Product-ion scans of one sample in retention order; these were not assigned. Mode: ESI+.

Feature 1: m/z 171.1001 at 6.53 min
MZ	height
77.0393	67
88.9540	98
93.0755	102
98.9760	50
100.9937	136
102.9749	40
104.0089	38
107.9612	40
110.9754	58
111.0820	50
129.9795	41
144.0008	55
147.0064	62
150.0194	49
153.0960	41
155.9814	50
160.9898	61
165.0040	55
165.0428	50
167.0496	56
167.9730	53
171.1010	1000

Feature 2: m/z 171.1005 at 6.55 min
MZ	height
83.0840	77
102.9489	104
102.9973	92
110.9768	89
111.0820	183
115.9991	109
117.0390	121
118.9197	67
128.9852	89
130.9678	62
131.9293	228
134.9992	79
143.9942	111
148.0375	153
149.9435	161
150.0077	89
153.0967	94
153.9546	64
165.0110	342
165.9591	79
171.1004	1000

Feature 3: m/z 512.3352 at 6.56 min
MZ	height
86.0984	113
104.1076	272
144.1582	55
150.9692	61
161.0630	71
167.0411	64
184.0719	410
187.9348	60
192.8905	68
219.0616	62
248.0085	61
250.9484	54
262.8777	58
283.1112	58
297.9646	78
302.9354	55
307.0862	54
308.8438	60
427.1367	57
448.2346	54
472.0541	58
512.3330	1000

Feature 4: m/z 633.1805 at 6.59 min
MZ	height
89.0615	219
249.1469	120
340.1757	125
348.9704	117
405.9894	165
427.9255	151
455.8872	125
472.1290	217
482.0352	137
500.1309	162
501.1461	120
517.1218	140
518.1351	174
531.1463	168
537.1218	162
543.1624	120
573.1541	165
591.1469	128
603.1788	128
604.1669	151
622.3416	128
633.1822	1000

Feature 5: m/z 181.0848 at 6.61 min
MZ	height
79.0575	93
85.0660	96
97.9708	263
113.9634	93
123.0427	444
123.0783	164
131.9706	88
134.1065	124
134.9954	144
136.9418	96
139.9228	110
139.9631	93
141.0119	99
141.9583	328
148.9840	113
152.0365	76
159.9719	503
162.0656	102
165.0120	99
171.0587	93
178.1127	113
181.0824	1000

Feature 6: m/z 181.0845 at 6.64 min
MZ	height
84.9603	138
85.0309	145
97.9714	134
115.0111	167
120.9149	123
121.0988	174
123.0441	156
123.0693	109
124.0492	120
137.0628	109
140.9696	120
143.1401	123
149.0201	116
150.9428	127
155.9752	123
157.9311	130
159.0792	112
159.9698	424
163.0240	130
163.1448	134
175.9314	123
181.0865	1000

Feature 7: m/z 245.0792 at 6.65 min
MZ	height
82.0296	71
97.1023	75
110.0588	92
115.0402	76
151.1202	59
163.0623	66
165.0079	61
167.0330	80
169.0848	95
171.0260	58
183.0192	68
191.1228	65
191.1476	75
198.1366	63
211.0421	61
212.1472	92
214.8392	83
217.1243	102
229.0018	75
232.1199	131
241.1291	155
245.0794	1000

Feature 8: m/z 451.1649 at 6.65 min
MZ	height
83.0504	57
117.0115	189
147.1218	57
165.0329	114
175.0162	317
215.0613	57
224.9149	57
231.0943	64
312.0966	67
331.1285	116
332.1366	180
341.2407	74
377.0882	204
386.9755	64
387.1895	217
389.1171	62
393.0741	59
393.9318	54
395.0981	334
396.1018	53
433.1546	165
451.1648	1000

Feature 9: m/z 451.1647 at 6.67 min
MZ	height
83.0507	54
148.0246	67
151.0150	46
165.0333	54
175.0165	126
227.0423	43
229.0600	41
231.0763	69
239.0473	43
275.0683	59
331.1299	185
332.1340	73
337.0270	158
377.0912	210
387.1946	93
388.1951	72
393.0898	343
395.0980	171
396.1040	50
433.1540	122
449.1492	109
451.1660	1000

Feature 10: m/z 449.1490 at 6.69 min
MZ	height
154.0820	53
175.0184	126
184.9977	52
195.0924	51
199.0174	61
202.1252	61
212.0381	150
227.0563	53
286.9694	49
311.0342	50
331.1246	101
337.0232	435
338.0220	53
377.0900	78
393.0047	56
393.0891	1000
394.0893	154
395.1009	163
416.0337	48
433.1472	53
446.2440	55
449.1479	140

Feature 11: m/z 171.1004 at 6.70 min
MZ	height
90.9065	22
100.9889	30
114.9470	18
121.9688	30
128.9881	42
129.9836	34
131.0387	47
131.9380	24
139.9820	24
142.9811	34
147.0050	44
147.9377	37
149.9421	52
153.9967	27
157.9800	39
165.0088	59
171.0992	1000

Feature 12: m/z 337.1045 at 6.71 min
MZ	height
83.0513	77
163.0735	97
168.8555	113
188.9818	82
197.1230	87
205.0790	113
206.0146	108
212.0626	85
227.0375	103
236.0609	138
242.1678	95
246.9208	138
247.0728	85
255.8486	79
262.0181	85
287.1551	213
291.8676	141
292.9059	90
299.1176	79
335.1917	92
335.2266	128
337.1064	1000

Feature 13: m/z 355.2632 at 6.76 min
MZ	height
133.1011	350
137.1417	219
163.0725	163
170.1088	150
189.1548	207
195.0990	171
197.0038	272
201.0441	179
209.1287	146
213.1618	154
215.0574	179
229.2027	313
241.2009	191
272.0724	171
275.0790	244
275.2069	199
279.0908	159
289.1872	159
296.9745	179
323.1337	154
337.2254	313
355.2592	1000

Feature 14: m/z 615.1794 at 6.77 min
MZ	height
182.0904	93
223.0976	83
283.1169	79
300.1303	79
365.1747	79
375.1630	99
376.7904	97
396.7731	87
397.0175	79
397.2595	101
482.1339	112
495.1708	81
496.1510	203
497.1533	290
498.1620	365
500.1318	114
530.1494	81
541.1520	95
556.1815	343
557.1672	170
612.3254	77
615.1793	1000

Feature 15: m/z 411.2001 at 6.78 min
MZ	height
111.0508	96
138.0486	118
139.0076	96
145.0943	110
180.0532	107
191.1026	107
194.9259	121
196.9881	101
225.1273	101
230.8898	131
240.0157	123
250.8792	99
276.0225	104
282.9976	115
293.1084	99
307.1280	129
332.2126	110
341.0901	101
371.0563	142
394.2687	110
408.2164	99
411.2003	1000

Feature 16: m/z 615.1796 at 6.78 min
MZ	height
104.1068	206
106.0692	169
149.0137	146
164.9871	139
177.1133	191
245.0799	142
268.1989	172
325.0545	169
417.0968	142
452.8116	165
456.1451	157
463.2311	146
497.1583	393
498.1631	236
498.2443	154
507.4921	146
518.8864	191
522.0220	150
556.1655	240
557.1627	442
596.2751	191
615.1815	1000

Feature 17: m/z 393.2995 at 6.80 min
MZ	height
94.0748	85
149.0232	165
158.9774	152
159.0643	88
168.0695	117
180.0205	91
184.9884	99
187.0767	93
226.0627	88
236.9933	120
279.0843	99
299.1251	139
315.0354	91
333.0936	104
339.0784	120
349.0290	123
351.0117	96
355.0501	93
365.1934	88
375.1657	99
377.2070	96
393.2992	1000

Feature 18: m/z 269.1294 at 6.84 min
MZ	height
131.0029	81
149.1355	93
158.0881	81
180.0760	85
182.0899	105
183.0943	79
190.0421	81
197.1076	251
198.0955	85
206.0489	79
209.0905	87
213.1445	172
220.0148	83
221.8509	79
224.1073	224
225.1037	149
226.0630	79
226.1092	283
241.1328	222
244.9562	93
254.1115	131
269.1283	1000

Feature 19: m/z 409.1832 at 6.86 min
MZ	height
159.9870	53
160.0647	63
168.0757	49
208.0798	50
210.0563	63
226.9338	77
234.9940	54
253.1254	77
281.1046	57
283.0475	51
290.9517	59
307.0977	49
316.1361	60
327.0286	56
329.1048	53
334.8898	60
337.1246	56
353.2485	71
355.2288	53
355.2643	87
371.1711	56
409.1863	1000

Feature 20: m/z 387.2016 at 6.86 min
MZ	height
123.0441	83
123.0837	103
125.0244	101
147.0461	103
149.0609	325
153.0102	47
165.0547	105
167.0704	185
169.0527	153
175.0401	74
177.0535	108
193.0480	292
195.0658	153
221.0442	360
223.0613	111
229.1089	306
231.1179	48
239.0565	1000
240.0574	51
241.0712	165
294.9960	54
295.1125	147

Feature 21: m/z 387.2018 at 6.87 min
MZ	height
121.0673	234
125.0225	154
147.0435	94
149.0600	760
151.0766	150
167.0701	293
168.0741	114
177.0277	97
177.0576	155
193.0464	200
195.0675	402
197.0825	169
221.0451	268
222.0533	96
223.0600	137
229.1115	229
239.0547	1000
240.0613	151
241.0739	699
293.0729	101
297.1313	209
313.1315	166

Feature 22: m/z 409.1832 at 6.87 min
MZ	height
144.0417	83
146.9501	100
157.0175	96
163.0038	80
184.0760	80
187.0298	123
188.9576	76
198.0508	100
209.8914	112
238.0417	91
248.9869	114
267.0614	85
283.1918	80
313.0905	89
315.1131	78
342.9949	83
349.0605	94
369.1563	98
371.2126	76
389.2287	116
407.1664	83
409.1803	1000

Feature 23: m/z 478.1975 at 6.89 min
MZ	height
145.0213	59
166.0689	59
181.0760	60
188.0965	54
210.0947	60
217.1000	55
237.1009	70
251.1182	53
267.1089	52
283.1553	75
288.1502	74
297.1277	224
298.1266	66
299.1216	60
302.1362	80
342.1609	59
363.1123	64
374.1503	55
390.1854	132
450.1967	181
460.1916	214
478.1985	1000

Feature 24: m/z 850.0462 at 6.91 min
MZ	height
89.0608	81
111.0462	59
151.0963	94
212.9164	73
236.9590	67
245.9389	157
263.1192	57
305.0359	61
312.9996	62
319.9311	100
376.7694	58
411.9487	59
432.9382	120
559.9556	65
656.6715	63
690.5301	70
710.9638	63
728.4047	58
756.0704	57
808.0006	1000
809.0015	332
850.0463	99

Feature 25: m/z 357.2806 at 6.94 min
MZ	height
95.0526	109
109.1068	127
119.0872	94
136.1161	109
136.1335	101
137.0962	101
157.1028	104
161.1331	113
162.1414	127
163.1514	104
175.1512	97
207.1401	175
219.9766	106
228.9306	94
244.2170	97
255.0839	94
261.1852	191
269.0518	106
279.2340	99
305.0473	99
319.0240	94
357.2769	1000

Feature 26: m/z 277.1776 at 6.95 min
MZ	height
93.0711	82
95.0877	98
117.0688	85
136.9202	152
149.0271	101
161.0982	101
165.1672	117
170.8593	85
185.0050	117
189.0186	98
198.9584	130
205.0846	79
207.0522	95
211.9347	82
235.1304	127
239.1002	111
248.1445	82
249.0018	98
252.9568	98
262.0049	127
275.2066	92
277.1786	1000

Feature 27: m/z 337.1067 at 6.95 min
MZ	height
121.1026	162
145.1018	177
146.1064	201
177.0295	279
177.1268	201
182.9735	167
192.8867	191
199.0035	196
201.0157	157
248.9260	225
270.1092	186
278.1445	216
281.0373	152
293.9733	172
301.8769	157
303.1135	265
305.8468	162
311.9184	181
321.2521	162
335.2233	196
335.2496	186
337.1097	1000

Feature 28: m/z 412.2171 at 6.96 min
MZ	height
115.0795	160
183.0422	191
194.0263	156
215.9424	198
222.1481	187
228.1075	167
251.0751	175
256.8976	226
274.1245	144
295.9737	152
312.9336	152
348.2062	261
351.1595	370
353.1997	296
366.1976	163
366.9931	167
369.1688	179
371.2110	234
387.3581	175
390.9908	218
394.1945	222
412.2144	1000

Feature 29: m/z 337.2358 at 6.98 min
MZ	height
140.9850	113
156.0593	116
179.1094	90
187.0451	88
193.9835	88
196.0262	104
198.0970	102
217.1955	82
239.1126	85
262.9829	76
275.0621	136
276.9792	90
277.9980	96
280.9945	116
294.8125	102
294.8946	96
296.2467	76
298.0820	116
315.0825	90
319.1577	76
324.2269	110
337.2341	1000

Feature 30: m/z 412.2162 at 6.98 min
MZ	height
98.9772	161
129.0583	184
135.1255	184
136.0540	171
141.0740	175
168.8903	166
197.0548	203
216.0220	217
217.0883	258
259.8575	161
267.1075	175
271.1499	184
322.0673	171
324.3533	175
337.0201	207
349.0802	184
353.1956	277
359.0544	184
365.2724	166
375.8776	221
392.0612	171
412.2149	1000

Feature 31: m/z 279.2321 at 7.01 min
MZ	height
81.0726	275
85.1058	148
95.0854	241
107.0862	117
109.1016	194
113.0998	140
119.0835	137
131.0032	101
165.1310	109
172.0139	119
187.1335	142
195.1731	166
224.0592	114
227.0370	109
233.2282	192
234.1127	132
235.9606	130
239.0405	158
243.2071	174
261.1945	215
277.1389	267
279.2317	1000

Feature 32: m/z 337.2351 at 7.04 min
MZ	height
113.0946	263
125.0345	192
145.0646	212
184.9448	172
190.9923	157
191.0312	177
195.0657	182
207.0732	217
241.0566	167
261.1274	187
261.2264	177
266.9928	222
275.0711	187
277.0174	177
277.1164	167
297.1377	157
310.9493	242
313.2101	146
316.0741	172
329.8885	232
335.2167	692
337.2348	1000

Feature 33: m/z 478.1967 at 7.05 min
MZ	height
121.1006	55
185.1316	61
187.9570	55
198.0316	56
201.8931	63
216.1002	59
253.0956	67
271.1095	86
271.2002	62
297.1255	85
297.2510	59
316.1464	70
332.1647	52
337.2752	56
343.1743	69
406.2034	58
431.5261	63
435.1670	86
450.2010	98
457.3326	120
460.2080	69
478.1956	1000

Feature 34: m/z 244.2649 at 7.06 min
MZ	height
100.0752	109
111.0811	92
126.0318	126
135.0076	89
139.0052	117
156.8931	84
158.0243	87
165.0150	129
165.0862	109
167.0826	92
170.0594	87
189.0447	95
198.0271	134
200.9875	115
203.0273	151
203.9935	112
206.9483	137
211.0754	151
213.1141	95
221.0573	98
223.0144	129
244.2633	1000

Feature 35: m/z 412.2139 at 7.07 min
MZ	height
104.9972	89
109.1037	104
113.0617	79
125.0018	85
127.0046	85
133.0472	93
165.0883	81
190.0703	81
191.9612	99
193.1216	75
218.0289	101
234.0967	79
237.0246	75
273.9558	99
307.0840	85
312.9633	95
320.0559	101
325.0274	75
350.2140	89
368.0684	114
406.9203	77
412.2163	1000

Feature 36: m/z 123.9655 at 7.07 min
MZ	height
79.0566	564
90.9464	691
95.0517	1000
109.9405	546
114.9653	364
121.0336	763
123.9669	963

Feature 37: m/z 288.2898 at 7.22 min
MZ	height
88.0758	90
130.0636	49
141.1333	49
155.0378	49
157.0200	36
161.1288	46
163.1231	44
169.0856	46
176.8917	40
184.0758	116
184.9974	39
197.0145	53
222.9299	39
223.2052	53
232.9905	54
243.0426	64
245.9972	43
255.1098	39
269.2618	46
271.2745	39
284.9319	46
288.2913	1000

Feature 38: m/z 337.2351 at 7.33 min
MZ	height
125.0227	69
133.0640	61
180.9869	85
183.0367	49
201.0958	57
209.0810	59
211.1047	61
230.9910	54
233.1521	55
238.1234	57
244.0567	76
248.1276	54
252.1350	47
257.1076	75
259.0368	55
260.0056	85
275.2376	47
277.1846	49
298.1565	80
307.1995	54
314.9442	57
337.2346	1000

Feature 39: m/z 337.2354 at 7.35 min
MZ	height
102.9716	115
116.9450	53
134.9872	62
147.9700	57
163.0768	51
188.0582	56
189.9433	53
193.0902	56
217.1072	78
221.0345	62
225.0614	78
229.0013	54
259.1121	57
268.2694	73
272.0790	61
272.1793	59
276.0339	59
293.1238	57
295.0244	80
331.2130	54
332.2201	62
337.2348	1000

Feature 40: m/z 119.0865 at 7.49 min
MZ	height
78.9847	78
80.9404	42
84.0175	39
91.0552	52
97.0244	65
98.0597	20
103.0554	48
117.0693	39
119.0864	1000

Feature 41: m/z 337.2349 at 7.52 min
MZ	height
81.0729	95
111.0869	71
115.0362	58
128.9891	64
145.1024	64
146.0429	87
160.0027	79
166.9836	66
182.0854	75
207.1410	64
217.0931	120
233.0740	70
240.1376	58
254.9886	71
276.8879	77
300.0697	81
304.0418	64
305.0170	58
308.9068	58
317.9620	118
335.2159	216
337.2301	1000

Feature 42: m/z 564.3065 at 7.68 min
MZ	height
104.1147	185
107.0889	181
113.0038	143
135.0770	177
146.9824	679
154.9913	204
157.0171	174
181.0517	151
184.0742	264
184.9488	253
262.1396	166
286.9018	200
311.1382	147
325.1430	158
359.2729	219
360.2617	166
417.6661	143
451.2174	245
452.4481	143
505.2422	200
561.8269	170
564.3038	1000

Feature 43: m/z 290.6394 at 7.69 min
MZ	height
91.0525	190
98.9882	201
104.1106	245
112.9922	272
127.1454	239
128.0623	478
129.0691	1000
143.0869	196
145.9972	212
158.9556	217
184.0779	196
192.9543	196
196.9525	255
199.0748	217
203.0342	217
214.9702	212
223.0504	255
240.1017	609
247.0810	234
272.1177	239
274.8860	272
280.0403	310

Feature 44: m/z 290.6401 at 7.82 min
MZ	height
86.0970	155
91.0569	262
104.1117	176
112.9953	94
118.9221	109
123.0385	120
148.9032	89
173.0962	634
177.0084	140
180.9558	102
184.0720	173
189.0511	107
201.0355	109
201.0924	1000
207.0251	99
237.1357	104
240.0781	97
241.1070	137
252.0885	115
261.0959	127
268.1328	145
282.1455	142

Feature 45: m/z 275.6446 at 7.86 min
MZ	height
83.0841	800
86.0979	447
91.0546	506
111.1168	541
125.0022	1000
135.0472	494
147.1114	494
149.0257	565
181.0265	482
184.0765	800
201.0923	741
209.0353	447
211.9731	459
214.9412	718
240.1120	859
241.1033	647
242.1074	459
252.9527	600
257.1509	600
258.0124	788
267.9994	506
274.0278	459

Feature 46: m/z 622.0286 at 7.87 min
MZ	height
225.9373	18
227.9291	37
245.9388	37
247.9344	25
269.2282	21
269.9396	60
287.9442	37
289.9466	17
290.9284	17
292.9308	22
311.9490	19
331.9473	21
352.9455	18
361.2743	128
362.2755	25
371.9656	19
413.9753	29
475.9900	25
477.9923	27
540.0073	84
558.0237	25
622.0290	1000

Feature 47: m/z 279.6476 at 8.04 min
MZ	height
81.0691	117
83.0878	96
86.0978	290
87.0978	102
104.1079	199
109.1008	101
112.9939	75
118.9208	186
125.0020	254
136.9342	89
154.9420	91
158.0380	89
162.9483	169
167.0423	89
180.9593	105
181.0278	126
184.0740	540
191.0376	65
208.0085	68
240.1009	1000
241.0982	69
263.2339	137

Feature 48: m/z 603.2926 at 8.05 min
MZ	height
95.0853	122
104.1094	231
149.0968	151
155.0130	264
175.1116	120
184.0726	1000
185.0755	164
192.8903	124
203.1441	140
203.1817	157
240.1130	140
259.2472	124
269.2265	207
287.2353	542
287.3329	116
317.0670	166
320.1777	116
361.1968	118
361.2731	469
497.2012	247
551.3094	131
557.2025	111

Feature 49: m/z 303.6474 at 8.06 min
MZ	height
81.0717	62
86.0978	300
104.1068	140
117.0732	74
118.9225	101
124.9989	283
131.0036	81
136.9322	79
154.9396	71
162.9495	81
181.0200	112
184.0747	608
198.9695	66
210.9635	82
240.1020	1000
241.1024	125
242.1044	70
273.2109	61
284.1100	71
284.3038	60
294.1091	92
295.1452	107

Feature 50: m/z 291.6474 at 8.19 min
MZ	height
81.0723	149
86.0986	236
91.0535	129
104.1069	503
112.9928	257
118.9208	281
124.9999	309
129.9991	93
135.9216	127
136.9321	224
142.9828	87
158.0370	113
162.9456	184
167.0443	89
180.9613	133
181.0279	192
184.0749	1000
198.9666	109
210.9733	99
240.1016	307
281.1624	91
283.1420	87

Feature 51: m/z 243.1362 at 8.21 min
MZ	height
109.1019	26
115.0753	34
130.8880	18
139.1178	27
145.1022	20
170.9806	26
181.0154	26
200.9868	25
205.0212	15
233.0719	27
243.1358	1000

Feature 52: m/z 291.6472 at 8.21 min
MZ	height
95.0864	255
104.1085	1000
112.9772	267
113.1002	236
118.9227	685
124.9996	897
128.9982	236
136.9279	206
148.0382	224
150.0498	400
153.0016	200
162.9491	485
165.9971	260
172.9468	206
184.0744	873
186.9246	224
201.0949	273
227.9882	297
240.1018	339
241.1075	273
244.0215	224
250.9859	218

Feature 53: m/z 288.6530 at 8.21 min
MZ	height
86.0993	254
98.9926	107
104.1074	275
139.0436	124
156.0245	109
166.0596	166
174.9602	124
181.0255	121
184.0732	604
185.0138	124
192.9622	118
196.9302	269
224.0961	163
228.9771	104
240.0993	1000
241.1099	124
251.1190	121
257.0107	154
267.8045	151
277.1635	166
285.1065	107
287.1349	109

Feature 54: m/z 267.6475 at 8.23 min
MZ	height
86.0979	349
104.1079	125
112.9914	98
118.9227	214
125.0015	463
131.0033	126
135.9238	65
136.9289	160
139.0319	76
149.0328	70
158.0377	49
162.9460	334
166.0623	70
167.0469	79
180.9563	147
181.0253	193
184.0756	1000
185.0788	96
198.9699	100
216.9806	76
240.1005	985
241.1003	88

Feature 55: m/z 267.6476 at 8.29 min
MZ	height
86.0979	1000
98.9860	360
104.1085	716
112.9916	491
122.0691	185
124.9994	648
135.1227	180
138.9293	257
140.0723	203
155.0539	275
157.0233	189
180.9612	446
184.0745	464
198.9625	216
200.0725	221
203.1505	261
212.1513	198
216.9727	248
221.1458	631
233.1985	234
240.1022	883
242.1051	180

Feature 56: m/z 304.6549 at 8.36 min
MZ	height
86.0999	216
104.1091	242
107.0893	226
112.9924	284
124.9977	347
139.0305	253
159.0569	284
162.9487	316
167.0358	321
168.0531	232
180.9573	653
184.0752	1000
186.0202	226
210.9708	253
226.0132	237
234.0984	216
240.0995	400
246.9907	274
271.0208	279
276.0631	268
277.1455	263
302.3070	216

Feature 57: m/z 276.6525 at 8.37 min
MZ	height
83.0878	500
97.1091	467
104.1079	700
105.0709	722
121.0016	444
139.0293	400
149.0349	522
167.0491	589
180.9593	1000
184.0688	789
214.9455	478
215.0441	533
226.0184	467
230.0082	511
230.0755	411
234.9543	745
237.9969	767
240.0968	656
251.0660	422
253.9541	422
256.0064	489
274.0130	611

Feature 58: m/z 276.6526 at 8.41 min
MZ	height
85.1003	621
86.0980	715
95.0846	302
111.0794	302
112.9916	1000
130.0271	319
130.9994	354
145.0195	310
149.1363	621
153.0323	310
153.0752	354
170.9225	302
172.9505	336
184.0701	569
210.9110	302
210.9693	319
211.9360	310
218.1079	345
237.9942	491
254.1537	345
256.0076	535
275.0443	354

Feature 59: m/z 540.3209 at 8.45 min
MZ	height
89.0609	35
104.1085	434
105.1103	60
124.9999	157
146.9805	31
162.9472	48
163.0142	34
180.9588	75
184.0733	441
240.0641	33
313.2728	49
339.2890	113
345.2092	117
478.3300	91
484.2902	32
485.2679	72
498.4987	64
499.2166	104
518.3179	56
528.3521	51
537.8584	33
540.3207	1000

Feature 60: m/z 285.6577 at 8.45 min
MZ	height
95.0851	410
99.0836	470
104.1047	434
125.0007	783
135.0801	434
156.0235	506
158.0374	458
167.0431	1000
174.9707	590
184.0749	650
184.1407	530
196.1425	398
209.1169	434
236.9810	446
237.2074	410
240.1035	892
243.1373	458
251.0265	482
268.1489	554
274.0194	482
277.1549	964
280.0212	639

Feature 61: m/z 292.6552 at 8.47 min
MZ	height
104.1077	1000
112.9913	258
113.0626	316
117.0727	432
125.0009	510
132.0900	226
153.9387	284
154.9425	729
162.9487	690
165.0580	245
166.9409	264
180.9569	484
180.9957	316
181.0251	284
184.0721	922
192.9611	348
193.1079	239
197.0037	258
210.9711	271
241.1055	297
272.1215	348
274.1504	232

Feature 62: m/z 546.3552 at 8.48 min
MZ	height
86.0972	60
104.1085	367
105.1127	13
124.9996	122
146.9832	108
164.9921	17
166.0640	30
184.0736	1000
185.0758	77
258.1134	27
339.2894	49
340.2972	14
363.2879	18
485.2638	47
486.2693	21
528.3481	42
529.3426	12
544.3365	220
546.3548	923

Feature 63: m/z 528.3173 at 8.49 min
MZ	height
86.0984	163
89.0436	108
104.1080	296
121.1007	77
125.0026	98
133.0906	83
162.9459	120
174.1394	77
180.9575	100
184.0769	478
185.0759	108
185.1345	126
186.0742	266
191.0694	77
227.1790	75
337.2110	83
344.1372	85
387.2921	276
388.2935	87
428.1146	77
525.3666	126
528.3212	1000

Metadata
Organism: Mus musculus
Acquired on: maXis 4G
Preparation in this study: Plasma extracted with 100% methanol, lyophilized, resuspended in 50:50 methanol:water; undiluted and 10x dilution injected; LC-MS/MS on maXis 4G qTOF.
Run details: setting: specific-pathogen-free; dose: undiluted; material: peripheral blood plasma; extract: methanol
Dataset: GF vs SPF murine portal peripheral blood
